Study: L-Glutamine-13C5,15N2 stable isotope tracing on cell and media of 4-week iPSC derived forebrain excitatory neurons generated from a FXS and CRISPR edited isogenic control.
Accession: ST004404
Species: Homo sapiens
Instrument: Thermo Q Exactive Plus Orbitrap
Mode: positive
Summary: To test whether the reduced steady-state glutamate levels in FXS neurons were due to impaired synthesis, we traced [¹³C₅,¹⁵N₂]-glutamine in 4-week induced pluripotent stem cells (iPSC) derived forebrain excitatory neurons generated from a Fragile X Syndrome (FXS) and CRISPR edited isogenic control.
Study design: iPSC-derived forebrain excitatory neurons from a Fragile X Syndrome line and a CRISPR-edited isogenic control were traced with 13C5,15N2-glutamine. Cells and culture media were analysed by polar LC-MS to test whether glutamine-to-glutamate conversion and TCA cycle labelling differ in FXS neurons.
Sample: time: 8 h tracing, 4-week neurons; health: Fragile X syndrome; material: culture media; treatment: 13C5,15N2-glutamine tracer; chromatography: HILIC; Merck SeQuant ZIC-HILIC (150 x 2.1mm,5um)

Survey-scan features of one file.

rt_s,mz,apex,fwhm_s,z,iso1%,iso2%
141,144.102,8.8e5,26,-,-,-
144,558.248,1.5e6,6,-,-,-
144,526.222,1.1e6,6,-,-,-
144,344.228,1.0e6,7,-,-,-
144,161.129,1.0e6,23,-,-,-
145,165.112,4.8e7,9,1,8,1
145,182.139,9.2e6,11,1,7,-
145,302.196,6.8e6,6,1,16,-
145,161.096,3.4e6,20,-,-,-
145,89.060,2.6e6,16,-,-,-
145,130.086,2.5e6,14,1,9,-
145,156.138,1.7e6,14,-,-,-
145,179.107,1.7e6,20,-,-,-
145,174.113,1.3e6,10,-,-,-
145,300.202,1.0e6,7,-,-,-
145,283.175,1.0e6,6,-,-,-
145,86.061,8.2e5,17,-,-,-
146,400.101,7.4e6,11,1,15,-
146,177.127,4.7e6,19,-,-,-
146,239.149,2.4e6,10,1,14,-
146,116.071,2.1e6,137,-,-,-
146,192.160,1.8e6,11,1,13,-
146,369.351,1.2e6,9,1,37,-
148,195.123,5.1e6,19,1,9,-
148,171.113,3.8e6,29,1,10,-
148,307.115,2.2e6,10,1,12,-
148,163.112,1.3e6,14,-,-,-
148,149.096,1.1e6,11,-,-,-
148,165.031,1.1e6,16,-,-,-
148,285.133,8.8e5,11,-,-,-
149,74.097,5.2e6,52,-,-,-
149,222.116,4.8e6,26,1,12,-
149,114.092,3.2e6,19,1,8,-
149,171.149,2.9e6,43,-,-,-
149,330.191,2.3e6,14,1,21,-
149,90.092,9.8e5,151,-,-,-
159,360.362,1.5e6,26,1,29,4
161,178.123,2.2e6,50,-,-,-
167,332.331,3.8e6,32,1,24,-
168,255.145,1.0e6,17,1,13,-
168,138.091,8.7e5,29,1,9,-
169,151.097,1.6e6,30,1,7,-
177,123.056,3.2e6,10,-,-,-
177,171.149,2.9e6,17,-,-,-
178,206.139,1.1e6,33,-,-,-
182,104.107,4.7e6,98,1,6,-
182,86.097,4.2e6,66,1,6,-
187,79.022,9.4e6,12,1,2,6
187,167.093,1.4e6,10,-,-,-
195,79.022,9.7e6,13,-,-,-
195,123.056,8.0e6,23,1,7,-
195,74.097,4.1e6,10,-,-,-
197,171.149,3.0e6,28,-,-,-
197,167.093,2.3e6,17,-,-,-
198,202.180,4.5e6,19,1,12,-
206,246.170,2.0e6,43,1,13,-
206,130.159,1.9e6,27,-,-,-
210,86.097,2.9e6,26,-,-,-
210,128.954,9.5e5,114,-,-,-
219,74.097,4.5e6,22,-,-,-
219,271.075,9.7e5,37,1,12,-
224,74.097,4.4e6,7,-,-,-
224,150.055,4.3e6,11,1,9,-
224,116.071,1.6e6,16,-,-,-
224,111.092,1.1e6,88,-,-,-
224,100.113,9.0e5,14,-,-,-
226,112.087,9.2e5,84,-,-,-
227,171.149,3.7e6,16,-,-,-
229,168.066,4.7e6,22,1,9,-
229,150.055,4.2e6,9,1,10,-
232,116.071,1.5e6,7,-,-,-
232,118.087,8.3e5,91,-,-,-
233,171.149,3.8e6,13,-,-,-
236,111.092,1.1e6,7,-,-,-
237,232.154,3.2e6,45,-,-,-
243,112.087,1.0e6,20,-,-,-
244,72.081,1.8e6,112,-,-,-
244,268.104,1.2e6,24,-,-,-
249,111.092,1.2e6,56,-,-,-
250,97.077,1.7e6,63,1,7,-
250,150.113,1.4e6,14,1,7,-
250,131.118,1.3e6,128,-,-,-
250,110.072,8.2e5,59,-,-,-
252,100.113,9.8e5,42,-,-,-
252,122.072,8.1e5,35,1,11,-
253,98.072,1.7e6,102,-,-,-
256,73.077,1.4e6,73,-,-,-
256,118.087,8.9e5,26,-,-,-
263,130.159,1.6e6,10,-,-,-
265,113.108,2.2e6,125,-,-,-
266,220.118,4.0e7,40,1,9,1
266,242.100,4.4e6,35,1,10,-
266,171.149,3.0e6,6,-,-,-
266,136.062,1.6e6,26,1,5,-
266,202.108,1.4e6,42,1,10,-
268,305.124,3.4e6,39,1,15,1
268,120.081,1.4e6,7,-,-,-
269,116.071,1.7e6,16,-,-,-
269,74.061,1.0e6,101,-,-,-
273,130.159,2.1e6,6,-,-,-
275,166.086,1.2e7,6,-,-,-
275,120.081,8.1e6,7,-,-,-
275,114.067,1.9e6,124,1,5,-
278,97.076,1.0e6,7,-,-,-
280,218.139,4.5e6,32,-,-,-
280,345.087,1.8e6,32,1,22,-
280,121.084,1.7e6,7,-,-,-
283,116.071,1.7e6,7,-,-,-
285,103.055,1.7e6,10,1,10,-
285,104.071,1.1e6,163,-,-,-
285,97.076,9.2e5,6,-,-,-
286,171.113,2.9e6,198,-,-,-
286,72.081,2.2e6,33,-,-,-
286,100.113,9.7e5,12,1,9,-
288,172.106,4.7e6,16,1,3,-
288,118.065,1.1e6,16,1,9,8
289,166.086,4.4e7,16,1,10,-
289,120.081,3.3e7,14,1,9,-
289,330.060,1.1e7,29,1,11,2
289,126.101,3.1e6,16,1,2,-
289,234.077,1.8e6,35,1,10,5
289,144.081,1.2e6,14,1,13,-
291,104.107,2.1e6,9,-,-,-
291,294.155,1.0e6,24,-,-,-
291,97.076,9.6e5,6,-,-,-
292,171.149,3.1e6,27,-,-,-
296,137.046,1.1e6,19,-,-,-
296,83.061,9.8e5,10,-,-,-
298,112.051,2.5e6,19,1,5,-
299,88.076,6.6e6,164,-,-,-
299,86.097,2.9e6,7,-,-,-
299,113.108,2.7e6,73,-,-,-
299,139.098,2.1e6,13,1,6,-
302,568.159,2.6e6,14,1,22,-
304,83.061,1.3e6,24,-,-,-
304,90.092,9.6e5,80,-,-,-
306,74.097,5.9e6,70,-,-,-
309,139.119,1.5e6,10,-,-,-
309,124.087,9.3e5,46,-,-,-
311,104.107,2.2e6,24,-,-,-
311,111.092,1.5e6,26,1,8,-
311,97.077,1.4e6,56,-,-,-
311,73.077,1.4e6,43,-,-,-
312,132.102,2.4e7,13,-,-,-
312,86.097,8.6e6,13,-,-,-
313,171.149,3.1e6,19,-,-,-
316,239.118,2.2e6,10,-,-,-
316,239.082,1.1e6,9,-,-,-
318,199.091,5.5e6,33,-,-,-
318,156.077,1.5e6,23,-,-,-
322,133.105,1.9e6,40,-,-,-
323,198.087,6.2e7,31,-,-,-
323,204.123,2.0e7,27,-,-,-
323,88.076,4.2e6,24,-,-,-
323,239.119,3.3e6,14,-,-,-
323,239.090,2.0e6,33,-,-,-
323,127.087,1.3e6,59,-,-,-
323,285.167,1.2e6,37,-,-,-
323,152.082,1.0e6,34,-,-,-
323,460.215,9.8e5,43,-,-,-
325,110.072,4.1e6,33,1,7,-
326,200.094,1.7e6,28,-,-,-
328,436.186,2.3e6,27,1,18,-
328,239.086,1.4e6,23,-,-,-
328,239.079,1.4e6,14,-,-,-
329,205.126,2.1e6,25,-,-,-
329,953.402,1.1e6,24,1,60,37
329,156.077,1.0e6,11,-,-,-
329,133.099,9.0e5,17,-,-,-
330,715.304,6.3e6,25,1,27,18
330,118.087,3.7e6,13,-,-,-
332,239.106,7.1e8,28,1,8,4
332,477.205,1.1e8,27,1,18,8
332,132.102,2.9e7,28,-,-,-
332,284.164,1.1e7,38,-,-,-
332,370.201,5.0e6,28,1,15,5
332,240.104,4.1e6,30,-,-,-
332,150.058,3.3e6,8,-,-,-
332,139.119,1.9e6,31,-,-,-
333,106.087,9.8e5,28,-,-,-
335,86.097,1.6e7,17,1,7,-
335,239.096,7.3e6,23,-,-,-
335,133.032,1.8e6,8,-,-,-
335,450.194,1.5e6,38,1,17,-
335,92.111,1.3e6,33,-,-,-
335,239.130,1.1e6,20,-,-,-
335,239.126,1.1e6,27,-,-,-
335,477.176,8.2e5,21,-,-,-
336,131.118,2.1e6,35,-,-,-
338,74.097,6.5e6,25,-,-,-
338,118.087,3.5e6,14,1,6,-
339,975.384,1.5e6,35,-,-,-
339,147.113,1.3e6,24,-,-,-
340,737.286,5.7e6,40,1,30,18
340,515.161,1.1e6,44,-,-,-
342,150.058,8.2e6,14,1,6,5
342,499.187,8.0e6,45,1,18,7
342,156.072,3.2e6,14,-,-,-
342,133.032,3.0e6,10,1,5,-
342,139.050,1.6e6,7,-,-,-
